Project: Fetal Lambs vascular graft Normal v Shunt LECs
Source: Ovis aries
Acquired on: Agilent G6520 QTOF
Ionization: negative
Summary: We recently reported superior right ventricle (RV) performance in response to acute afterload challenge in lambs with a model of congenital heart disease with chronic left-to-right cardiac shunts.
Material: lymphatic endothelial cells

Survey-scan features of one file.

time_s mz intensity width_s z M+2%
1309 426.041 6.1e2 10 - -
1309 152.043 5.1e2 15 - -
1309 734.800 4.2e2 12 - -
1310 234.933 1.4e3 7 - -
1310 440.893 1.1e3 64 - -
1310 579.839 1.1e3 17 - -
1310 413.887 8.8e2 8 - -
1310 580.840 7.7e2 16 - -
1310 286.927 6.5e2 21 - -
1310 254.920 6.2e2 13 - -
1311 274.894 1.2e3 21 - -
1311 166.034 1.2e3 12 - -
1311 638.807 8.5e2 7 - -
1311 490.824 8.4e2 43 - -
1311 233.059 7.8e2 6 - -
1311 254.973 6.7e2 7 - -
1311 416.892 5.1e2 11 - -
1313 310.918 2.2e3 43 - -
1313 155.956 2.1e3 43 - -
1313 129.100 1.3e3 75 - -
1313 134.977 7.6e2 17 - -
1313 199.180 6.4e2 7 - -
1313 581.392 5.1e2 17 - -
1314 477.860 8.2e2 10 - -
1314 501.862 4.1e2 10 - -
1316 122.041 1.5e3 48 - -
1316 176.056 1.1e3 31 - -
1316 176.987 9.4e2 14 - -
1316 158.137 6.8e2 11 - -
1316 595.806 6.0e2 16 - -
1316 657.814 4.9e2 11 - -
1318 119.036 9.6e2 13 - -
1320 638.814 9.5e2 14 - -
1320 519.870 6.6e2 28 - -
1321 594.802 1.3e3 75 - -
1322 198.964 1.2e3 9 - -
1322 233.060 7.8e2 11 - -
1322 537.828 7.0e2 23 - -
1322 318.903 6.4e2 7 - -
1322 431.855 5.0e2 16 - -
